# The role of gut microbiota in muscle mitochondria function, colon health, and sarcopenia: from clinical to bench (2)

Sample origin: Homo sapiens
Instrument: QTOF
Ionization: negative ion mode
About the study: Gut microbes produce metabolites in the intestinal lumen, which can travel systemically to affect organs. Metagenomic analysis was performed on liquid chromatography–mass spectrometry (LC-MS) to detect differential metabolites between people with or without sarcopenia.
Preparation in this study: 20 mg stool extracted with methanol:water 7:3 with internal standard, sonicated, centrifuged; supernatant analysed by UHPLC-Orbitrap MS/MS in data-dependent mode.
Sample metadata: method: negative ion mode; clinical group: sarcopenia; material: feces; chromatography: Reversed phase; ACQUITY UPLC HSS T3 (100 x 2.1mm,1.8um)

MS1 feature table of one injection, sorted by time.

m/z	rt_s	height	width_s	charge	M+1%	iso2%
198.906	552	2.8e2	4	-	-	-
102.924	553	2.6e2	3	-	-	-
337.237	555	8.7e2	4	-	-	-
333.219	555	4.7e2	2	-	-	-
365.269	555	4.0e2	2	-	-	-
293.248	555	5.4e2	3	-	-	-
500.912	555	3.1e2	12	-	-	-
515.206	556	3.4e2	3	-	-	-
97.931	556	7.6e2	68	-	-	-
433.247	556	7.1e2	4	-	-	-
557.199	556	4.5e2	3	-	-	-
471.277	556	4.3e2	5	-	-	-
773.567	557	9.2e2	3	1	48	-
560.192	557	7.2e2	2	-	-	-
435.310	557	9.6e2	5	-	-	-
103.977	557	8.1e2	83	-	-	-
462.296	558	7.6e2	5	-	-	-
457.292	558	7.0e2	6	-	-	-
431.278	560	5.1e2	2	-	-	-
494.323	560	3.0e2	3	-	-	-
626.274	561	6.9e2	6	-	-	-
544.315	561	5.2e2	4	-	-	-
245.895	561	1.2e3	21	-	-	-
571.334	561	9.9e2	5	-	-	-
568.359	562	1.1e3	4	-	-	-
269.211	562	4.1e2	18	-	-	-
471.346	562	7.6e2	3	-	-	-
768.861	562	3.8e2	63	-	-	-
141.016	564	9.3e2	24	-	-	-
433.294	564	4.1e2	2	-	-	-
164.837	564	4.0e2	3	-	-	-
201.025	564	4.0e2	17	-	-	-
373.273	565	6.0e2	4	-	-	-
391.284	566	3.7e2	3	-	-	-
204.970	567	3.7e2	47	-	-	-
194.989	567	3.0e2	7	-	-	-
199.171	567	9.7e2	4	-	-	-
101.002	568	4.6e2	25	-	-	-
770.860	569	3.6e2	42	-	-	-
271.227	570	7.9e2	35	-	-	-
82.954	570	3.2e2	8	-	-	-
201.906	571	7.6e2	27	-	-	-
211.170	572	4.7e2	7	-	-	-
143.991	573	3.2e2	7	-	-	-
138.019	574	3.0e2	7	-	-	-
612.893	574	2.8e2	4	-	-	-
199.902	577	2.7e2	4	-	-	-
255.790	579	3.2e2	8	-	-	-
253.793	580	4.6e2	17	-	-	-
256.845	580	4.0e2	14	-	-	-
537.323	580	4.5e2	9	-	-	-
281.248	581	7.1e2	9	-	-	-
227.201	581	6.3e2	8	-	-	-
295.227	581	9.6e2	6	-	-	-
500.912	581	3.4e2	26	-	-	-
236.817	582	3.9e2	6	-	-	-
457.291	582	4.2e2	7	-	-	-
535.308	582	2.8e2	6	-	-	-
515.206	584	6.1e2	5	-	-	-
113.926	584	3.7e2	3	-	-	-
217.854	585	7.8e2	3	-	-	-
216.880	585	5.8e2	3	-	-	-
575.139	585	4.9e2	2	-	-	-
463.181	585	6.0e2	3	-	-	-
199.850	585	5.1e2	5	-	-	-
461.270	585	5.0e2	5	-	-	-
82.954	585	3.7e2	6	-	-	-
433.247	586	7.8e2	6	-	-	-
973.416	586	7.1e2	3	1	66	-
212.910	587	5.4e2	14	-	-	-
138.891	587	4.8e2	15	-	-	-
786.838	588	3.2e2	5	-	-	-
271.226	588	4.1e2	2	-	-	-
249.962	588	2.6e2	7	-	-	-
295.263	589	3.2e2	2	-	-	-
399.183	591	4.4e2	3	-	-	-
621.505	591	8.5e2	3	-	-	-
357.216	591	8.0e2	4	-	-	-
197.962	591	5.5e2	96	-	-	-
439.175	591	4.6e2	3	-	-	-
980.013	591	3.2e2	7	-	-	-
381.260	592	9.3e2	4	-	-	-
253.793	593	1.0e3	4	-	-	-
255.790	593	7.1e2	5	-	-	-
227.201	593	4.0e2	6	-	-	-
256.845	594	3.2e2	4	-	-	-
458.251	595	1.1e3	5	1	34	-
433.294	595	7.3e2	5	-	-	-
558.176	595	6.9e2	3	-	-	-
769.535	596	5.7e2	3	-	-	-
471.202	596	4.3e2	2	-	-	-
431.232	596	4.3e2	4	-	-	-
455.276	597	4.1e2	6	-	-	-
155.865	598	1.1e3	22	-	-	-
255.791	599	9.1e2	13	-	-	-
227.201	600	6.1e2	15	-	-	-
481.297	601	3.7e2	6	-	-	-
980.011	601	3.7e2	11	-	-	-
199.850	601	2.9e2	5	-	-	-
612.894	601	2.7e2	6	-	-	-
59.014	602	3.8e2	5	-	-	-
293.248	602	9.6e2	4	-	-	-
770.861	605	3.9e2	43	-	-	-
379.245	605	8.6e2	4	-	-	-
433.217	605	3.5e2	2	-	-	-
382.220	606	9.9e2	3	-	-	-
355.201	606	4.7e2	2	-	-	-
256.845	606	3.8e2	25	-	-	-
141.016	607	4.4e2	13	-	-	-
201.906	608	6.9e2	28	-	-	-
983.989	609	3.4e2	86	-	-	-
271.227	610	5.5e2	4	-	-	-
612.893	610	2.6e2	4	-	-	-
299.257	610	3.7e2	2	-	-	-
114.989	611	3.1e2	7	-	-	-
371.257	616	5.3e2	3	-	-	-
612.893	618	3.4e2	13	-	-	-
249.963	619	3.6e2	13	-	-	-
209.948	619	3.2e2	3	-	-	-
217.854	621	3.2e2	21	-	-	-
96.959	622	3.7e2	4	-	-	-
162.839	625	3.0e2	3	-	-	-
514.891	629	1.1e3	167	-	-	-
768.861	629	4.2e2	132	-	-	-
277.216	630	7.7e2	4	-	-	-
239.201	630	2.9e2	4	-	-	-
373.273	632	3.3e2	2	-	-	-
284.267	633	7.0e2	15	-	-	-
101.925	633	2.9e2	5	-	-	-
138.890	634	3.3e2	10	-	-	-
612.893	635	3.9e2	26	-	-	-
160.938	636	2.8e2	6	-	-	-
227.201	637	1.2e3	3	-	-	-
156.944	637	4.0e2	9	-	-	-
249.963	639	3.4e2	17	-	-	-
955.967	639	4.0e2	58	-	-	-
599.365	642	7.3e2	12	-	-	-
101.924	642	3.3e2	3	-	-	-
654.305	644	3.1e2	5	-	-	-
327.231	645	6.5e2	3	-	-	-
235.820	646	3.3e2	7	-	-	-
249.963	648	4.8e2	83	-	-	-
253.217	649	6.5e2	3	-	-	-
258.864	649	3.2e2	5	-	-	-
311.168	650	9.3e2	16	-	-	-
174.967	652	2.8e2	11	-	-	-
365.244	652	4.0e2	2	-	-	-
155.865	653	6.1e2	6	-	-	-
253.793	653	8.6e2	7	-	-	-
255.791	654	5.8e2	6	-	-	-
303.232	655	9.1e2	3	-	-	-
770.861	655	5.6e2	106	-	-	-
786.838	655	3.2e2	12	-	-	-
241.217	657	9.7e2	4	-	-	-
235.819	658	4.1e2	14	-	-	-
199.850	659	4.9e2	68	-	-	-
482.301	660	5.3e2	19	-	-	-
84.939	662	3.8e2	5	-	-	-
279.232	662	8.5e2	4	-	-	-
138.890	662	5.6e2	7	-	-	-
365.245	663	1.2e3	3	-	-	-
367.243	663	4.1e2	2	-	-	-
156.944	663	5.5e2	17	-	-	-
113.926	664	3.7e2	23	-	-	-
174.967	665	3.2e2	23	-	-	-
162.914	665	5.7e2	32	-	-	-
258.863	665	4.5e2	26	-	-	-
983.989	666	3.7e2	29	-	-	-
236.816	667	6.0e2	55	-	-	-
255.791	667	3.6e2	16	-	-	-
159.919	668	3.9e2	19	-	-	-
786.837	672	3.5e2	9	-	-	-
325.183	674	1.1e3	22	-	-	-
253.793	675	4.8e2	20	-	-	-
190.944	676	2.8e2	2	-	-	-
469.912	677	3.5e2	3	-	-	-
113.926	677	3.2e2	5	-	-	-
114.990	677	2.8e2	5	-	-	-
60.988	679	5.6e2	187	-	-	-
520.908	680	9.8e2	127	-	-	-
650.865	681	5.5e2	142	-	-	-
258.863	681	3.4e2	6	-	-	-
786.838	682	2.8e2	4	-	-	-
339.199	683	5.5e2	20	-	-	-
156.945	685	2.9e2	4	-	-	-
628.870	685	2.6e2	4	-	-	-
469.911	686	2.7e2	2	-	-	-
634.888	687	5.7e2	121	-	-	-
529.866	690	6.5e2	143	-	-	-
1036.991	692	6.3e2	229	-	-	-
983.990	693	2.5e2	6	-	-	-
258.863	693	5.4e2	6	-	-	-
160.938	694	3.8e2	6	-	-	-
355.157	694	3.4e2	2	-	-	-
469.911	694	3.0e2	10	-	-	-
114.990	695	3.8e2	12	-	-	-
364.938	696	6.8e2	167	-	-	-
955.967	698	2.5e2	5	-	-	-
103.977	699	3.4e2	7	-	-	-
110.984	702	9.7e2	143	-	-	-
